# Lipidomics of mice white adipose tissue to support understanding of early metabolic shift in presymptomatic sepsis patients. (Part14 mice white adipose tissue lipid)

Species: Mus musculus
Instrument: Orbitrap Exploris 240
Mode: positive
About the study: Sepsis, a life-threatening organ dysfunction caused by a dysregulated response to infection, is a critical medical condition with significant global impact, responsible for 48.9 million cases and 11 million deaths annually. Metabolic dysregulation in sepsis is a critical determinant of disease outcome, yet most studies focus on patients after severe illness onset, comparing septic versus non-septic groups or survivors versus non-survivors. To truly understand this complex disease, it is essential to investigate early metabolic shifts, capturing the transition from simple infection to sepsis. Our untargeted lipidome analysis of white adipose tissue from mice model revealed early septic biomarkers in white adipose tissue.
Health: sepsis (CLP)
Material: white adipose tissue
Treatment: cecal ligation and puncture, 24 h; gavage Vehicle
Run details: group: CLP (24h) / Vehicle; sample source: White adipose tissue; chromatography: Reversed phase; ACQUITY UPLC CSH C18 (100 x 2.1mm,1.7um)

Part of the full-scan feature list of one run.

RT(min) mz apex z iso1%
2.50 554.442 8.6e5 1 39
2.52 450.431 5.0e5 1 30
2.53 678.471 4.8e5 - -
2.54 516.426 3.4e5 1 35
2.55 421.195 2.4e6 1 27
2.56 614.143 3.4e5 1 59
2.61 485.055 3.8e5 1 43
2.62 547.402 1.3e6 1 35
2.62 469.081 1.3e6 1 38
2.62 447.099 1.2e6 1 37
2.62 429.089 8.2e5 1 36
2.62 474.313 6.0e5 1 31
2.62 464.126 5.8e5 1 41
2.62 519.371 3.7e5 1 34
2.66 340.394 3.1e5 1 24
2.68 293.248 3.5e5 1 24
2.68 519.139 3.1e5 1 52
2.69 410.399 2.0e6 1 27
2.71 512.395 6.7e5 1 32
2.71 328.321 5.6e5 1 21
2.75 530.376 2.0e6 1 35
2.75 457.287 1.1e6 1 33
2.75 502.345 4.8e5 1 32
2.75 454.426 4.4e5 1 33
2.75 297.279 2.9e5 1 21
2.76 389.262 4.7e5 1 27
2.78 498.395 5.3e5 1 33
2.78 425.305 4.9e5 1 30
2.81 456.360 5.5e5 1 32
2.82 421.195 1.3e6 1 28
2.82 284.295 5.0e5 1 20
2.83 552.403 4.1e5 1 34
2.83 455.334 4.0e5 1 26
2.84 415.342 4.9e5 1 22
2.89 295.300 1.2e6 - -
2.89 400.378 4.5e5 - -
2.89 428.410 4.0e5 - -
2.93 268.978 1.4e6 - -
2.93 227.022 8.6e5 - -
2.94 297.083 1.9e6 - -
2.94 227.453 1.1e6 - -
2.94 315.093 1.1e6 - -
2.94 375.095 8.3e5 - -
2.94 248.059 8.2e5 - -
2.95 225.043 2.9e6 - -
2.95 299.062 2.2e6 - -
2.95 207.032 1.6e6 - -
2.95 335.258 1.3e6 - -
2.95 281.052 1.2e6 - -
2.95 285.010 7.3e5 - -
2.97 241.074 2.9e6 - -
2.97 429.089 2.1e6 - -
2.97 655.205 1.3e6 - -
3.00 446.375 1.3e6 - -
3.01 468.357 7.5e5 - -
3.03 560.386 1.4e6 1 42
3.03 742.637 7.1e5 1 49
3.03 574.402 2.9e5 - -
3.04 763.566 3.5e6 1 43
3.04 746.595 2.9e6 - -
3.04 312.362 9.6e5 1 30
3.04 762.570 8.5e5 - -
3.04 801.576 5.7e5 - -
3.04 511.255 5.1e5 1 35
3.04 1472.196 3.4e5 1 59
3.04 1113.888 3.0e5 1 63
3.05 537.310 2.0e6 1 40
3.05 371.240 9.2e5 - -
3.05 532.355 8.2e5 1 35
3.05 758.436 7.0e5 1 42
3.05 548.202 5.7e5 - -
3.05 573.226 5.4e5 - -
3.05 553.284 4.3e5 - -
3.05 783.461 4.1e5 1 38
3.05 331.248 4.0e5 - -
3.05 427.290 3.4e5 - -
3.06 232.928 1.6e6 - -
3.06 469.232 1.1e6 1 33
3.06 411.243 1.0e6 1 27
3.06 210.110 7.3e5 - -
3.06 710.409 7.3e5 1 37
3.06 500.174 6.9e5 1 27
3.06 450.201 6.6e5 1 34
3.06 778.397 6.6e5 1 40
3.06 443.163 5.9e5 - -
3.06 239.967 5.5e5 - -
3.06 441.125 5.1e5 1 28
3.06 430.274 4.2e5 - -
3.06 485.210 3.8e5 - -
3.06 482.151 3.7e5 1 26
3.06 273.917 3.5e5 - -
3.06 395.220 3.1e5 - -
3.07 214.918 3.6e6 1 4
3.07 255.944 1.4e6 - -
3.07 506.191 1.2e6 1 27
3.07 425.152 8.8e5 1 23
3.07 716.427 7.0e5 1 50
3.07 466.178 6.7e5 1 23
3.07 702.374 5.6e5 1 62
3.07 635.387 5.0e5 - -
